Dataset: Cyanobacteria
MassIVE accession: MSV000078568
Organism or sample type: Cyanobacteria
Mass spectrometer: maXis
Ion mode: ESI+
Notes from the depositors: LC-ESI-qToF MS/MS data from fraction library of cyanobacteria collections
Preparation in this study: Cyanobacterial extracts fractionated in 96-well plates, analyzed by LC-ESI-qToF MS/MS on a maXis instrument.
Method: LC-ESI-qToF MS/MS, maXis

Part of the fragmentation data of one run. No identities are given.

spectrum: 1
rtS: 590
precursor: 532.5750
mzs: [185.113,210.122,212.094,276.160,280.269,284.335,318.804,340.926,362.868,362.925,395.221,395.724,397.035,398.924,453.782,464.306,476.316,497.309,529.548,529.809,530.377,530.432]
intensities: [42,50,40,39,42,38,39,40,39,40,58,58,38,53,50,48,60,42,40,100,38,39]

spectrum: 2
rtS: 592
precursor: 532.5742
mzs: [144.081,158.961,177.133,210.111,226.947,255.149,305.210,382.750,395.736,403.265,425.320,459.261,521.366,521.871,522.448,522.889,529.328,529.512,529.884,530.236,530.378,530.901]
intensities: [53,39,40,38,100,40,47,41,44,41,40,41,70,43,37,43,38,45,66,45,91,75]

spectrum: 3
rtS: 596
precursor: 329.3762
mzs: [137.096,175.959,179.069,233.120,236.900,251.274,268.275,269.238,285.273,286.282,289.178,311.303,327.176,327.219,327.382]
intensities: [20,21,18,19,21,17,22,20,22,100,19,19,23,25,26]

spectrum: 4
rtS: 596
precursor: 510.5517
mzs: [138.053,161.097,169.016,177.115,179.128,223.129,226.961,239.754,307.279,307.816,329.244,343.176,355.264,371.167,427.373,463.316,492.546,499.371,507.319,507.363,508.377,508.584]
intensities: [9,10,10,9,10,9,10,12,8,10,10,9,9,11,10,13,8,15,14,13,11,100]

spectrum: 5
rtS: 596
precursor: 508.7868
mzs: [132.989,158.962,184.889,199.094,210.123,251.984,256.269,270.314,306.895,329.233,373.210,373.268,378.225,441.320,444.224,448.238,468.783,472.422,481.155,487.808,499.364,506.226]
intensities: [69,59,59,100,72,60,59,82,68,65,63,57,66,66,59,65,69,66,68,74,63,66]

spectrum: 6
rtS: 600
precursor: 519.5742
mzs: [184.894,197.089,209.106,268.847,306.171,313.266,357.169,443.339,451.369,453.336,488.338,488.842,489.339,497.276,516.558,517.377]
intensities: [85,61,65,65,55,53,64,53,59,82,100,59,83,62,62,48]

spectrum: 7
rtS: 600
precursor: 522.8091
mzs: [165.124,184.889,185.135,211.055,252.870,260.886,270.314,277.055,426.425,437.114,439.743,453.334,454.340,455.313,488.333,488.827,515.395,519.367,519.819,520.367,520.580,521.173]
intensities: [19,48,22,19,30,19,30,18,30,19,20,44,18,22,53,38,20,100,22,88,49,22]

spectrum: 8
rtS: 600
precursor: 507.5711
mzs: [147.080,155.062,200.864,210.114,211.127,226.949,250.118,258.254,284.295,290.855,303.870,313.274,351.262,392.213,397.214,403.070,444.836,456.108,499.359,505.232,505.345,505.568]
intensities: [44,37,42,88,53,75,39,46,38,48,53,61,48,41,40,50,47,45,48,40,100,55]

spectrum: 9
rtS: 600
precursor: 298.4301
mzs: [158.967,160.126,168.039,181.056,184.888,231.982,240.244,247.960,250.882,275.262,279.189,283.169]
intensities: [84,60,79,64,100,84,72,72,71,72,71,79]

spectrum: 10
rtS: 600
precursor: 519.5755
mzs: [121.102,129.986,177.120,187.070,218.071,227.068,244.926,270.312,274.069,275.051,303.100,305.210,313.276,314.930,360.859,362.922,377.184,428.857,443.347,449.401,488.330,517.316]
intensities: [58,58,70,56,58,63,62,100,56,66,72,72,68,56,82,51,56,55,61,61,59,52]

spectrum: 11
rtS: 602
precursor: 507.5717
mzs: [123.116,177.111,186.882,195.100,249.101,251.121,257.301,298.306,313.268,316.796,347.260,370.171,429.285,441.333,447.368,449.793,463.192,465.366,493.549,504.314,505.355,505.394]
intensities: [28,26,27,28,35,28,32,43,28,28,40,31,41,76,31,31,29,31,26,33,100,41]

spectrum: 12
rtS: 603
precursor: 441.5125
mzs: [68.891,163.146,175.110,201.092,220.942,226.959,246.755,257.149,274.906,303.856,306.889,308.881,317.257,336.167,355.676,359.182,390.725,400.254,403.333,439.243,439.336,439.667]
intensities: [40,35,38,45,34,50,33,35,33,38,100,38,39,37,44,36,40,43,42,35,46,35]
